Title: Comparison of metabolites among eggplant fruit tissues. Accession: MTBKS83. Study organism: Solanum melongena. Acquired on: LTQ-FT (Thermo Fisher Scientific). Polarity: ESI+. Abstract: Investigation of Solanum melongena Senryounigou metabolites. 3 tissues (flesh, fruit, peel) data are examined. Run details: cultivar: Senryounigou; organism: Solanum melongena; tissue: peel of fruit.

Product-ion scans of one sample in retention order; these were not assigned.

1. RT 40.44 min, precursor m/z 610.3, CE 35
195.1  14
236.3  8
365.4  11
366.4  6
368.3  10
395.4  4
397.2  100
398.4  22
436.2  11
437.2  4
448.2  96
449.3  22
450.4  4
577.3  23
578.4  6
591.2  3
592.5  5

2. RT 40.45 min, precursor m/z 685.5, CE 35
317.4  12
573.4  100
574.4  4

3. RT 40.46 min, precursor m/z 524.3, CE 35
184.2  7
186.3  4
335.4  48
471.2  5
489.1  54
504.4  13
505.4  7
506.9  100
507.6  7

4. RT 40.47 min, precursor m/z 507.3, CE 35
170.1  4
261.3  4
335.3  100
415.3  10
471.3  11
488.5  3
489.3  15

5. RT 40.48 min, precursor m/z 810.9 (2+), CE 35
666.1  21
680.0  71
681.0  15
722.7  16
723.6  5
728.1  5
736.7  100
737.6  22
787.8  13
788.6  11
793.5  6
994.5  5
1065.6  8
1066.7  6
1164.6  22
1165.6  10
1166.6  4
1221.5  10
1222.6  7
1223.6  3

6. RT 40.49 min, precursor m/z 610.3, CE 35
195.2  17
236.2  7
365.3  14
366.4  6
368.2  11
395.3  3
397.2  100
398.2  24
404.2  3
436.1  12
448.3  93
449.2  24
450.4  5
577.3  18
578.4  9
591.3  3
592.2  4

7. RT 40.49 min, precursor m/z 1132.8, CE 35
1043.6  5
1101.4  100
1102.5  8

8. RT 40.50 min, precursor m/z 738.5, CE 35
595.6  11
597.5  100
598.6  31

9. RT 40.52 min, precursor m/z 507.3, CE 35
170.2  6
243.4  4
261.4  5
335.3  100
336.4  4
415.1  8
471.3  11
489.0  16

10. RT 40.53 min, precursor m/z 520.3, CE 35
184.1  100
185.1  5
502.4  50
503.5  13

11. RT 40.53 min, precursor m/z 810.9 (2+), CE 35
666.1  14
667.0  4
680.1  63
681.1  13
722.5  10
723.2  6
727.7  8
736.6  100
737.6  18
787.9  10
788.7  10
793.2  9
794.7  3
994.6  4
1065.5  7
1066.6  3
1164.6  20
1165.6  7
1166.5  4
1221.7  10
1222.7  6

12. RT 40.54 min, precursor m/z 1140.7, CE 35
1010.5  4
1054.7  5
1081.6  100
1082.7  53
1083.7  19
1084.7  6
1121.7  37
1122.6  22
1123.7  10

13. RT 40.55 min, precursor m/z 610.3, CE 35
195.2  13
236.3  6
365.2  12
368.3  10
395.4  4
396.5  7
397.3  80
398.2  23
399.3  3
436.2  12
437.3  3
448.3  100
449.2  22
450.2  5
577.4  23
578.5  9

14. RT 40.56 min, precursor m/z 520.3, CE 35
184.0  100
185.2  5
502.4  50
503.5  16

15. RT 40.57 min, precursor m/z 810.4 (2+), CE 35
666.2  20
680.1  60
681.1  9
722.6  16
723.5  4
727.8  7
736.7  100
737.6  21
787.9  14
788.6  10
792.9  4
793.6  10
994.5  5
1065.5  7
1066.6  4
1164.6  20
1165.6  11
1166.8  4
1221.5  8
1222.6  6

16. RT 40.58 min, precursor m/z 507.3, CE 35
170.2  7
243.3  5
261.4  5
335.3  100
336.2  4
337.4  4
415.1  9
471.4  12
488.5  4
489.3  20

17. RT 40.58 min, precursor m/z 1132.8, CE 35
1043.4  6
1101.4  100
1102.5  5

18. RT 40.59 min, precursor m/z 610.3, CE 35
174.2  4
195.2  16
224.2  3
236.2  8
365.3  12
366.3  6
368.3  11
395.3  4
397.2  98
398.4  27
436.1  15
448.2  100
449.3  24
450.4  4
577.4  23
578.4  8
591.3  4
592.4  4

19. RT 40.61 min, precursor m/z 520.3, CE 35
184.1  100
185.1  4
502.4  43
503.4  11

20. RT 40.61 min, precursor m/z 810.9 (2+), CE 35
308.4  4
665.8  11
666.6  9
679.8  35
680.6  31
681.5  3
722.5  17
723.6  3
727.8  6
736.6  100
737.6  22
788.1  14
788.9  5
792.8  6
793.7  7
994.5  4
1065.5  8
1066.5  5
1164.6  18
1165.6  10
1221.6  8
1222.6  7

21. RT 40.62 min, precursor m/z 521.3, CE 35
184.1  100
185.2  6
502.4  51
503.4  11

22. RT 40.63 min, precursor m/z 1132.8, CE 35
665.4  3
1043.5  5
1101.5  100
1102.5  6

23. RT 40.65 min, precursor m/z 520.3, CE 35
184.1  100
185.1  4
502.4  50
503.4  10

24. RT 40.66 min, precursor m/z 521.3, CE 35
184.1  100
185.2  5
502.4  50
503.4  13

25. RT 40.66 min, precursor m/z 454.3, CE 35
313.3  74
314.4  10
393.2  5
436.2  100
437.3  14

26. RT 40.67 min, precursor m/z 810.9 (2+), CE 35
666.1  20
667.2  6
680.1  69
681.1  11
722.7  16
723.7  6
727.8  5
736.6  100
737.6  24
788.0  13
789.1  4
793.2  11
794.0  3
994.5  4
995.5  3
1065.5  9
1066.5  5
1164.6  22
1165.6  12
1166.5  4
1221.7  8
1222.6  6

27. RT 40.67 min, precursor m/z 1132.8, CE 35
1101.4  100
1102.5  5

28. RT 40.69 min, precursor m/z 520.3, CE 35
184.1  100
185.2  5
502.4  46
503.4  12

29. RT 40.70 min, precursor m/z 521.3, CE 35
184.1  100
185.1  5
502.4  46
503.4  14

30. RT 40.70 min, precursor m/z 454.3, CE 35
282.4  3
313.4  73
314.4  8
393.1  5
436.2  100
437.2  9

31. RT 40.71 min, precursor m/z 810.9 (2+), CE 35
665.9  10
666.5  11
679.9  35
680.6  40
681.4  4
722.6  12
727.7  7
728.7  3
736.6  100
737.6  17
788.1  16
789.1  5
793.1  7
794.1  4
994.3  4
995.5  3
1065.6  8
1066.7  4
1164.6  21
1165.6  11
1221.6  7
1222.7  6

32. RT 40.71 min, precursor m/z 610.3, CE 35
174.2  3
195.1  15
236.3  7
365.3  14
366.3  5
368.3  11
395.3  4
397.2  100
398.3  23
436.2  14
448.2  98
449.3  22
450.3  4
577.3  22
578.3  10

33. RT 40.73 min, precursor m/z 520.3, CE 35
184.1  100
185.2  5
502.4  46
503.4  11

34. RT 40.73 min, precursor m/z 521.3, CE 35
184.1  100
185.1  5
502.4  50
503.4  14

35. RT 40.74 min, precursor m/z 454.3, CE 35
313.4  69
314.4  7
393.2  5
436.2  100
437.2  9

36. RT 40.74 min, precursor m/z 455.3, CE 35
313.3  59
314.3  14
393.2  4
436.2  100
437.2  24

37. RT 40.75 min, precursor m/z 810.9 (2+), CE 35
308.2  4
456.2  3
538.2  4
611.4  4
666.2  38
667.3  4
679.9  54
680.6  42
681.4  8
722.7  16
723.6  5
727.7  9
736.5  100
737.3  91
787.8  15
788.6  14
793.1  11
793.9  7
994.4  7
995.6  4
1065.6  14
1066.5  8
1164.6  33
1165.6  18
1166.6  6
1221.6  15
1222.7  11
1223.5  5

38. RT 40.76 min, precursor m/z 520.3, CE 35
184.1  100
185.2  4
502.4  48
503.5  10

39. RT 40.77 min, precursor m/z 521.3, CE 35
184.1  100
185.2  6
502.4  51
503.4  12

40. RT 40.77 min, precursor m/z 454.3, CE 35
313.3  77
314.4  9
393.3  6
436.2  100
437.2  8

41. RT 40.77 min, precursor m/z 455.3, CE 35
313.3  60
314.3  14
393.1  5
436.2  100
437.2  22

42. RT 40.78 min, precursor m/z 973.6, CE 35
502.4  18
520.3  100
521.4  4

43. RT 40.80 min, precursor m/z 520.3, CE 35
184.1  100
185.2  4
502.4  46
503.4  11

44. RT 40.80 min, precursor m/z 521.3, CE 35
184.1  100
185.1  6
502.4  52
503.4  13

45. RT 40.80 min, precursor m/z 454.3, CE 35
313.3  75
314.4  11
393.2  5
436.2  100
437.1  14

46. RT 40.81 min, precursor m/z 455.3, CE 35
313.3  70
314.3  14
393.2  5
436.2  100
437.2  23

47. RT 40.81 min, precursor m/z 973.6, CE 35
502.4  17
520.3  100

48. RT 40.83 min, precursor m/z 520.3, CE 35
184.1  100
185.2  4
502.4  45
503.5  14

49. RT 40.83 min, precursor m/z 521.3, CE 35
184.1  100
185.1  6
502.4  46
503.5  10

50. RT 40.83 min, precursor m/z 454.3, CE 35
313.4  69
314.4  11
393.1  4
436.2  100
437.3  13

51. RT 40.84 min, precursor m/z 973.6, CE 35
502.4  19
520.2  100
